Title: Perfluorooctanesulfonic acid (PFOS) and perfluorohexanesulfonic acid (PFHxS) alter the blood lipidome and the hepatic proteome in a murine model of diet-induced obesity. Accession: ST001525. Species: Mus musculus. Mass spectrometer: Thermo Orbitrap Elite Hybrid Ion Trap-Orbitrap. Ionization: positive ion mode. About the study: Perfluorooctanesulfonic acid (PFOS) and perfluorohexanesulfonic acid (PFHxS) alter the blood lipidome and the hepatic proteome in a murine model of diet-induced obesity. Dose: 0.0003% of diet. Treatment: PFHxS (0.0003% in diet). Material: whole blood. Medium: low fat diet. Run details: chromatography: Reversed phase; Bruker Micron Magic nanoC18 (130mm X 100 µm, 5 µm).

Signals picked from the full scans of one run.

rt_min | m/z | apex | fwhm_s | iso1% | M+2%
49.25 | 383.331 | 1.3e4 | 104 | - | -
49.25 | 788.616 | 1.1e4 | 54 | 60 | -
49.25 | 635.650 | 9.4e3 | 21 | - | -
49.25 | 551.502 | 8.5e3 | 33 | - | -
49.25 | 460.987 | 7.4e3 | 33 | - | -
49.25 | 772.584 | 7.3e3 | 54 | - | -
49.25 | 767.171 | 7.1e3 | 46 | - | -
49.25 | 758.220 | 6.6e3 | 104 | - | -
49.25 | 435.086 | 6.2e3 | 70 | - | -
49.25 | 753.612 | 6.1e3 | 37 | - | -
49.25 | 703.573 | 5.6e3 | 50 | - | -
49.25 | 746.604 | 5.6e3 | 41 | - | -
49.32 | 783.571 | 5.8e3 | 45 | - | -
49.39 | 853.248 | 6.3e3 | 99 | - | -
49.39 | 764.177 | 5.9e3 | 25 | - | -
49.39 | 735.571 | 5.8e3 | 50 | - | -
49.39 | 772.078 | 4.3e3 | 87 | - | -
49.52 | 429.726 | 9.0e3 | 39 | - | -
49.60 | 488.083 | 1.5e4 | 59 | - | -
49.60 | 428.533 | 1.3e4 | 16 | - | -
49.60 | 354.807 | 1.2e4 | 36 | - | -
49.60 | 462.948 | 1.2e4 | 52 | - | -
49.60 | 491.089 | 1.2e4 | 31 | - | -
49.60 | 502.664 | 1.1e4 | 20 | - | -
49.60 | 1223.343 | 1.1e4 | 74 | - | -
49.60 | 429.495 | 9.3e3 | 24 | - | -
49.60 | 428.627 | 8.4e3 | 21 | - | -
49.66 | 608.988 | 1.5e4 | 35 | - | -
49.66 | 354.193 | 1.4e4 | 56 | - | -
49.66 | 787.108 | 1.4e4 | 63 | - | -
49.66 | 566.053 | 1.4e4 | 35 | - | -
49.66 | 443.141 | 1.0e4 | 44 | - | -
49.66 | 370.355 | 9.3e3 | 81 | - | -
49.66 | 494.050 | 6.7e3 | 28 | - | -
49.73 | 457.120 | 9.5e3 | 31 | - | -
49.73 | 429.443 | 9.3e3 | 32 | - | -
49.73 | 771.077 | 9.1e3 | 48 | - | -
49.79 | 429.590 | 1.2e4 | 32 | - | -
49.79 | 429.649 | 1.1e4 | 70 | - | -
49.79 | 428.594 | 1.0e4 | 24 | - | -
49.86 | 428.570 | 1.0e4 | 31 | - | -
49.91 | 501.628 | 1.4e4 | 35 | - | -
49.91 | 429.658 | 1.1e4 | 44 | - | -
49.91 | 384.987 | 7.9e3 | 31 | - | -
50.05 | 1336.343 | 1.5e4 | 43 | - | -
50.05 | 368.389 | 1.5e4 | 127 | - | -
50.05 | 509.105 | 1.4e4 | 39 | - | -
50.05 | 715.088 | 1.4e4 | 31 | - | -
50.05 | 517.123 | 1.3e4 | 118 | - | -
50.05 | 861.127 | 1.2e4 | 50 | - | -
50.05 | 1170.276 | 9.2e3 | 56 | - | -
50.11 | 989.189 | 1.4e4 | 50 | - | -
50.11 | 633.150 | 1.3e4 | 66 | - | -
50.11 | 428.578 | 1.2e4 | 27 | - | -
50.11 | 760.201 | 1.2e4 | 90 | - | -
50.11 | 429.515 | 9.8e3 | 42 | - | -
50.17 | 901.210 | 1.6e4 | 35 | - | -
50.17 | 457.083 | 1.5e4 | 106 | - | -
50.17 | 714.090 | 1.4e4 | 66 | - | -
50.17 | 908.236 | 1.4e4 | 59 | - | -
50.17 | 490.092 | 1.4e4 | 106 | - | -
50.17 | 752.194 | 1.4e4 | 75 | - | -
50.17 | 366.013 | 1.3e4 | 43 | - | -
50.17 | 753.191 | 1.1e4 | 51 | - | -
50.17 | 429.628 | 9.8e3 | 38 | - | -
50.24 | 1025.214 | 1.5e4 | 63 | - | -
50.24 | 1224.342 | 1.4e4 | 54 | - | -
50.24 | 652.193 | 1.2e4 | 61 | - | -
50.24 | 354.347 | 1.2e4 | 163 | - | -
50.24 | 429.471 | 1.0e4 | 31 | - | -
50.37 | 909.236 | 1.0e4 | 27 | - | -
50.37 | 761.202 | 7.7e3 | 31 | - | -
50.50 | 459.136 | 1.4e4 | 50 | - | -
50.50 | 633.110 | 1.3e4 | 60 | - | -
50.50 | 625.199 | 1.1e4 | 43 | - | -
50.50 | 444.105 | 9.8e3 | 31 | - | -
50.50 | 860.324 | 9.5e3 | 55 | - | -
50.57 | 788.179 | 1.5e4 | 79 | - | -
50.57 | 429.616 | 1.1e4 | 39 | - | -
50.57 | 428.570 | 8.1e3 | 39 | - | -
50.63 | 571.167 | 1.1e4 | 75 | - | -
50.68 | 623.615 | 1.1e4 | 55 | - | -
50.68 | 790.622 | 8.5e3 | 64 | - | -
50.75 | 803.241 | 7.7e3 | 45 | - | -
50.75 | 508.083 | 7.5e3 | 23 | - | -
50.82 | 747.608 | 1.4e4 | 59 | - | -
50.82 | 748.189 | 1.1e4 | 51 | - | -
50.82 | 767.158 | 1.1e4 | 59 | 63 | -
50.82 | 686.182 | 9.5e3 | 68 | - | -
50.82 | 720.589 | 9.4e3 | 72 | - | -
50.82 | 525.180 | 7.6e3 | 55 | - | -
51.02 | 736.575 | 1.0e4 | 48 | - | -
51.02 | 551.502 | 6.8e3 | 45 | - | -
51.02 | 494.390 | 5.6e3 | 40 | - | -
51.09 | 817.256 | 1.3e4 | 51 | 65 | 72
51.09 | 738.646 | 1.1e4 | 53 | - | -
51.09 | 791.246 | 1.1e4 | 55 | - | -
51.09 | 815.633 | 1.1e4 | 48 | - | -
51.09 | 523.375 | 1.0e4 | 67 | - | -
51.09 | 780.589 | 9.7e3 | 32 | - | -
